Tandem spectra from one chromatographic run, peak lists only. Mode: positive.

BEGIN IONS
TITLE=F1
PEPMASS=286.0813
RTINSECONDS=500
228.121 100
229.127 35
223.208 26
212.020 25
217.883 23
249.182 18
252.092 13
284.291 9
END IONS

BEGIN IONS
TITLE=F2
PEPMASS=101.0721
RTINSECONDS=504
101.073 100
100.078 55
101.058 53
100.113 46
100.124 34
END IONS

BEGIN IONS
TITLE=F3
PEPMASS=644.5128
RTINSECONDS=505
261.221 100
329.282 69
137.112 46
479.084 46
479.311 44
177.114 42
257.110 42
642.438 42
185.900 41
463.284 41
256.817 41
117.089 40
641.485 40
641.519 40
373.765 39
627.475 37
205.163 36
488.659 36
493.292 36
487.366 34
433.362 33
331.184 33
END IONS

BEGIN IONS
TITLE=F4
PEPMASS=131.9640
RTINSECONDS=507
121.967 100
90.508 67
131.962 55
99.513 52
END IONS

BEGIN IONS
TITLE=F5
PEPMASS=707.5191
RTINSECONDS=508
705.540 100
704.521 49
117.086 43
688.112 31
347.235 29
588.550 27
705.604 26
376.198 23
632.644 23
101.059 22
294.696 22
337.097 22
265.862 21
379.309 21
639.492 20
489.938 19
241.140 19
342.225 19
372.104 19
492.224 19
703.548 18
581.000 18
END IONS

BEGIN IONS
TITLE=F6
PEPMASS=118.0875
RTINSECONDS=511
118.086 100
81.542 4
97.717 3
END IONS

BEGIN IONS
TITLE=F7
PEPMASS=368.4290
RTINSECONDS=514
368.429 100
228.122 20
323.041 12
247.022 9
250.918 9
129.056 9
290.942 9
323.222 9
244.153 7
277.045 6
340.225 6
366.374 5
324.099 5
281.049 3
353.160 2
237.863 2
347.364 2
END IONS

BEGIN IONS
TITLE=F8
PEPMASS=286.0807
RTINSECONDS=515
228.121 100
183.175 20
243.281 20
114.137 15
284.290 14
80.948 13
229.118 13
123.072 10
200.166 9
228.082 7
267.189 3
END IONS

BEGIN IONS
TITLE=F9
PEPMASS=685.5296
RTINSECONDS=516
261.220 100
319.260 74
683.538 38
228.120 35
262.227 31
175.135 26
159.137 21
107.048 18
459.325 15
167.087 15
263.145 14
165.131 13
445.298 13
377.297 13
685.530 13
85.103 13
375.290 12
192.142 12
413.254 12
280.043 12
205.052 12
513.265 12
END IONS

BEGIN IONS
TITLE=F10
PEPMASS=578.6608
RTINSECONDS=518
578.655 100
298.275 14
264.180 14
202.937 13
239.008 13
379.319 12
411.999 11
571.898 11
283.268 10
458.009 10
445.291 10
515.362 10
224.802 10
213.147 9
298.337 9
464.789 9
326.377 9
147.097 9
228.119 8
422.710 8
451.349 8
376.901 8
END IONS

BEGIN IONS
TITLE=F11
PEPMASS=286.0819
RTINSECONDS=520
228.124 100
284.339 20
269.171 19
229.135 14
160.100 12
284.285 12
245.143 11
284.203 11
267.263 6
230.860 4
END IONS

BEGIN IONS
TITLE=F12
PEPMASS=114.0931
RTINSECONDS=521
114.094 100
114.115 15
114.299 5
END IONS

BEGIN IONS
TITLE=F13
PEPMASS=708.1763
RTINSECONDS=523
708.168 100
448.107 22
356.077 13
299.063 11
355.082 11
385.944 11
329.146 11
705.518 10
281.059 9
431.111 9
372.095 9
283.037 9
228.122 9
429.745 9
368.232 9
224.071 9
706.474 8
101.059 8
233.175 8
217.153 8
285.005 8
208.041 8
END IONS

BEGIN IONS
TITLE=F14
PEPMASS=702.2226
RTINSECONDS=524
355.068 100
281.046 47
297.083 44
445.123 36
341.018 32
429.085 31
267.001 28
371.100 27
223.075 26
699.827 19
101.062 18
177.123 18
282.052 17
225.045 17
372.101 17
522.039 16
242.137 16
700.469 15
80.968 14
285.017 14
663.768 14
429.029 13
END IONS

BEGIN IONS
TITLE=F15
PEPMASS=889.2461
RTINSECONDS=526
355.071 100
429.089 71
430.087 58
886.298 47
341.020 44
221.091 39
281.055 37
359.029 34
260.072 30
373.070 30
431.085 24
239.090 24
231.148 22
885.610 22
299.059 22
286.012 20
347.047 20
766.542 20
824.056 19
326.959 19
393.295 18
356.070 18
END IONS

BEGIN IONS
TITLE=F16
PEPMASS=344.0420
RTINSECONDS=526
228.122 100
229.121 27
274.161 22
196.127 21
163.075 20
227.230 19
322.913 16
259.958 16
317.010 16
270.960 15
END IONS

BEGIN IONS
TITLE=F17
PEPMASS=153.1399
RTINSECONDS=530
153.139 100
103.118 4
END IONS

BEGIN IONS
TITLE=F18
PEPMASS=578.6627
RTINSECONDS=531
578.659 100
228.123 10
342.007 8
242.847 8
510.308 8
224.989 7
391.252 7
374.083 7
282.278 7
566.350 6
428.911 6
410.924 6
469.304 6
323.103 5
575.378 5
299.301 5
537.035 5
461.032 5
197.228 5
326.372 4
487.063 4
227.014 3
END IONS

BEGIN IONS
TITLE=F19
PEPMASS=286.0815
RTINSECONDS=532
228.120 100
129.057 13
257.106 12
230.121 11
229.121 10
85.103 10
284.115 9
248.094 9
284.309 9
80.949 8
201.066 7
286.081 6
268.236 5
226.171 4
243.780 3
273.140 3
231.084 2
END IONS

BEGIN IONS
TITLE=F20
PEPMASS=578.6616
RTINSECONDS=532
578.657 100
228.132 18
170.029 7
241.991 7
324.354 6
484.302 6
323.096 6
345.168 6
461.329 5
576.572 5
298.349 5
299.298 5
209.187 5
325.153 5
371.049 5
374.083 4
326.372 4
449.004 4
509.364 4
498.030 4
560.531 4
309.102 4
END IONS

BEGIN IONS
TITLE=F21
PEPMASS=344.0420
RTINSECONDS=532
228.117 100
342.352 23
102.076 18
281.210 16
155.862 4
228.268 4
END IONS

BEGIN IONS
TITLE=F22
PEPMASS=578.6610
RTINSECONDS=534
578.656 100
228.124 26
326.381 14
324.224 11
195.120 10
496.314 8
576.450 8
131.098 8
80.949 8
576.415 8
285.843 7
430.250 7
256.979 7
347.309 7
519.308 7
244.089 7
411.102 7
437.276 7
224.987 6
310.316 6
298.344 6
377.384 6
END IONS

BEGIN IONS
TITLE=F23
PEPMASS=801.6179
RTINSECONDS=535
261.221 100
319.260 76
175.136 48
173.154 41
117.095 33
250.979 26
446.320 24
133.101 22
228.120 22
262.232 22
193.123 22
377.305 22
292.215 19
479.301 19
263.225 18
284.024 18
793.510 18
309.201 17
631.446 17
159.134 17
327.836 17
395.157 16
END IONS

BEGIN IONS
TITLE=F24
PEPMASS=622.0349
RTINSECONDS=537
622.027 100
619.406 11
540.001 11
541.010 8
329.939 8
85.079 7
290.932 7
317.030 7
540.132 6
244.092 6
559.025 6
475.985 6
159.099 5
619.068 5
424.899 5
477.986 5
158.946 5
162.865 5
103.068 5
226.979 5
334.924 5
564.635 4
END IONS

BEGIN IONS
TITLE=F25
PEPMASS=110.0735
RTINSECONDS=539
110.070 100
83.020 10
END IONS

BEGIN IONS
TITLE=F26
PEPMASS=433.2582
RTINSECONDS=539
228.120 100
149.025 19
205.047 13
229.127 12
318.949 10
80.949 8
431.120 8
431.203 3
97.936 3
142.844 3
431.255 2
END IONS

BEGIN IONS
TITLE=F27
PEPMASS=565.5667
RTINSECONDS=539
282.281 100
310.315 51
565.571 41
228.126 29
310.274 18
271.288 16
563.128 16
503.358 15
282.312 15
327.328 15
311.304 12
281.294 11
290.968 11
387.105 11
426.152 9
447.786 9
408.185 9
293.215 9
140.904 8
295.164 7
562.571 6
562.635 5
END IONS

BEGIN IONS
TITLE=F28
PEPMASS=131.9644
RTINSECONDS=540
121.966 100
131.962 69
112.016 34
123.969 25
126.966 23
END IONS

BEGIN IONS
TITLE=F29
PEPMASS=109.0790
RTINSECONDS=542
109.077 100
END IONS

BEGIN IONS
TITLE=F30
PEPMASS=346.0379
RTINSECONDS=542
228.117 100
229.146 24
107.089 23
80.946 22
309.073 20
174.091 19
153.092 18
227.090 14
304.013 14
284.972 9
190.187 4
249.901 4
265.305 4
230.946 4
END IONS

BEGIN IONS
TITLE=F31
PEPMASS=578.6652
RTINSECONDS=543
282.280 100
228.123 83
361.821 76
234.037 63
299.303 59
229.127 58
449.250 57
525.926 55
331.168 51
310.327 50
288.178 50
152.150 48
326.377 47
575.407 44
297.258 43
498.979 40
256.820 39
324.355 37
494.265 36
112.010 29
576.396 28
111.134 27
END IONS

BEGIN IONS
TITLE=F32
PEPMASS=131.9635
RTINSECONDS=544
121.967 100
131.962 50
98.208 5
END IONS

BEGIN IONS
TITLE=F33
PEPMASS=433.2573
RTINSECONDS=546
228.121 100
229.128 19
113.129 17
362.195 15
386.111 15
431.294 14
99.117 14
234.010 14
115.061 10
431.258 8
303.151 7
402.260 6
319.693 5
END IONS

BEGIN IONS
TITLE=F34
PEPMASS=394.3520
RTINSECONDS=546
228.119 100
207.213 20
297.067 18
335.334 18
226.111 16
242.243 11
353.054 10
252.107 9
266.129 8
358.763 6
392.302 6
85.074 4
END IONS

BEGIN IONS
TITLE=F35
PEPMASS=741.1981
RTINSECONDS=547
299.063 100
503.104 86
504.109 42
355.067 35
281.049 32
429.087 25
326.964 25
267.001 21
359.024 19
239.097 18
505.100 18
300.059 17
282.051 16
415.038 15
356.076 15
221.084 14
357.065 13
343.012 12
360.033 12
296.103 11
207.032 10
342.020 10
END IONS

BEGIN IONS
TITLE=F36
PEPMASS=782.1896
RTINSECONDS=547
782.184 100
371.096 18
357.069 18
281.048 15
356.073 13
447.124 13
373.099 12
505.109 10
355.067 10
301.055 10
448.124 10
358.066 9
431.091 8
417.038 8
430.088 7
225.065 7
372.115 6
228.123 6
268.009 6
300.070 6
778.258 5
374.106 5
END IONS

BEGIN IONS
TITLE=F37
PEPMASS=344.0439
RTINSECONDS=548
228.123 100
342.220 18
308.298 18
286.316 17
342.149 11
228.094 7
173.033 4
311.035 4
329.800 4
END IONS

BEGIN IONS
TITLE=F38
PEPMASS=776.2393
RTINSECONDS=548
371.101 100
372.104 67
445.117 58
355.073 48
503.097 35
356.073 33
299.059 30
776.246 28
447.119 27
359.024 25
446.116 25
429.090 24
285.005 24
281.052 23
519.136 23
693.983 21
742.196 21
357.074 21
341.014 20
298.085 20
297.087 16
373.099 16
END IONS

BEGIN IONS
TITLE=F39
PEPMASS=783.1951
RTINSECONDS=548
781.189 100
783.185 56
228.118 29
781.642 15
356.071 13
614.901 12
710.842 10
577.443 10
523.142 10
266.998 9
269.998 9
299.048 9
248.990 8
317.084 8
376.733 8
574.401 8
297.094 7
355.083 7
431.098 7
487.345 6
665.567 6
335.784 5
END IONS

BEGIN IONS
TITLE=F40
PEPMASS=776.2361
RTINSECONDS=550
371.099 100
355.071 83
445.115 55
373.100 49
693.984 46
372.098 44
359.023 41
776.228 40
223.062 36
299.068 34
356.071 28
742.204 25
228.121 25
447.129 22
521.137 22
429.110 21
772.992 21
520.136 21
175.137 19
286.986 19
751.004 19
116.082 18
END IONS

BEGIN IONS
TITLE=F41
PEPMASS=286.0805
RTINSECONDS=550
228.122 100
229.128 21
284.128 13
89.060 12
258.040 9
201.070 7
188.108 5
228.939 2
END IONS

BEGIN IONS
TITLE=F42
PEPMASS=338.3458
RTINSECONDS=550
166.096 100
97.112 90
95.086 89
277.296 85
183.174 83
293.268 80
114.096 77
256.045 77
82.977 66
123.120 63
226.219 58
125.135 53
156.138 53
305.293 52
262.258 46
196.058 44
250.134 43
321.311 36
END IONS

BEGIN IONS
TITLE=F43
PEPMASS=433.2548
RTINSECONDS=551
228.122 100
229.123 29
431.110 17
263.080 17
373.165 9
229.835 5
199.791 3
END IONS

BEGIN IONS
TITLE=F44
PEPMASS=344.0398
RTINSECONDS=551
228.119 100
256.831 15
258.818 14
342.191 13
229.128 13
279.894 9
226.151 8
126.141 3
END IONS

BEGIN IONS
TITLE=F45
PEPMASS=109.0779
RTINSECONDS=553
109.077 100
108.076 61
END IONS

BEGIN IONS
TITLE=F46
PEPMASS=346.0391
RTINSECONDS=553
228.119 100
295.155 28
131.085 22
251.119 20
210.109 16
229.125 15
304.970 14
148.117 5
END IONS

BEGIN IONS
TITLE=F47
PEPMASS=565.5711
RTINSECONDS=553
565.578 100
282.281 92
228.121 92
311.313 57
377.126 49
197.188 39
282.226 35
87.035 35
397.161 33
309.180 31
563.356 29
310.298 29
363.062 29
512.334 25
327.320 24
300.282 23
518.402 23
309.130 22
252.206 20
311.341 20
281.301 20
299.344 15
END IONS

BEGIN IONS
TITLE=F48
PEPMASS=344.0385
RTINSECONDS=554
228.121 100
342.275 18
243.180 11
295.912 10
179.177 8
230.005 8
243.276 3
332.212 2
332.886 2
END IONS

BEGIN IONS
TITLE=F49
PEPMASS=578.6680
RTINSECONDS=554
228.120 100
179.157 48
382.259 46
296.317 45
536.046 45
541.487 45
539.005 43
324.287 41
217.075 40
313.284 37
375.163 36
232.080 34
327.338 34
278.055 32
224.998 31
282.278 31
463.116 31
322.310 30
325.285 29
541.170 29
576.646 26
277.289 24
END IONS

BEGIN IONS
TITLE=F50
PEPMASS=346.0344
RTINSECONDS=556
228.121 100
155.109 12
133.085 11
242.081 10
219.108 8
140.899 8
296.084 7
255.057 6
183.944 3
184.111 2
END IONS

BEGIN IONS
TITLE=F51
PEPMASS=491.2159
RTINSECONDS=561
228.123 100
286.083 39
471.799 21
91.027 19
229.139 17
324.959 17
407.105 16
226.107 15
447.348 15
203.036 15
338.925 14
113.097 14
432.969 13
433.310 12
257.984 11
437.172 11
408.136 10
318.787 9
429.303 9
314.801 5
288.072 4
END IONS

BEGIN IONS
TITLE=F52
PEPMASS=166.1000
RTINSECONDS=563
122.071 100
80.946 82
125.080 38
END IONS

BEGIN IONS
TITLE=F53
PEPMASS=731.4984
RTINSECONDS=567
687.442 100
273.182 66
495.267 59
729.480 48
288.029 41
607.389 39
686.441 39
689.012 37
262.217 35
331.172 35
685.430 34
526.324 32
727.423 32
496.319 32
728.450 31
439.202 30
664.460 29
688.447 29
440.207 27
663.478 25
729.412 23
618.530 20
END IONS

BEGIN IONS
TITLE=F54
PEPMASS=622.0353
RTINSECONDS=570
622.030 100
475.992 18
558.005 15
228.122 13
389.259 10
536.967 10
309.236 9
289.947 8
415.970 8
520.018 8
605.617 8
229.916 8
333.961 8
341.058 8
291.939 8
331.951 7
620.445 7
229.124 7
372.944 7
391.968 7
393.949 7
453.867 6
END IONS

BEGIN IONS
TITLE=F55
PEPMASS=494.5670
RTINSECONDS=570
494.565 100
228.123 21
426.806 9
288.076 8
346.056 7
286.078 7
318.787 7
471.783 7
452.979 7
456.916 7
475.409 7
287.073 6
270.335 5
201.808 5
489.779 5
446.452 5
262.052 5
160.069 5
452.160 5
481.261 5
170.120 4
449.378 4
END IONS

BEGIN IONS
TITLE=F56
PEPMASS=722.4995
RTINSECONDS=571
663.452 100
551.334 86
495.268 64
664.464 46
720.556 31
685.435 31
307.109 23
441.293 22
665.461 21
228.125 20
251.875 20
681.626 19
496.290 19
627.074 18
399.258 18
371.160 17
311.302 15
678.974 15
683.603 15
601.048 14
569.896 14
409.036 13
END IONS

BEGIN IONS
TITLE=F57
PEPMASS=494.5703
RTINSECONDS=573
228.116 100
229.126 74
230.131 60
287.078 56
288.075 55
223.176 49
453.781 49
471.765 42
309.821 41
316.143 39
228.088 37
273.212 36
325.201 33
378.107 33
229.155 32
431.108 32
288.103 31
408.786 31
298.346 31
426.784 29
471.796 29
337.260 28
END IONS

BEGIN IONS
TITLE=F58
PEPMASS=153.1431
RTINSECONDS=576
153.141 100
152.077 16
153.061 12
151.944 10
153.078 8
END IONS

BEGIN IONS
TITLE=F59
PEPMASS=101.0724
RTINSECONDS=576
101.071 100
96.661 4
END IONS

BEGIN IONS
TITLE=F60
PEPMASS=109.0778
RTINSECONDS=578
109.078 100
108.066 17
END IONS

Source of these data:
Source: Homo sapiens
Acquired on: maXis
Preparation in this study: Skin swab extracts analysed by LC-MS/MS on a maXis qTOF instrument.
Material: skin swab extract
Project: skin swabs
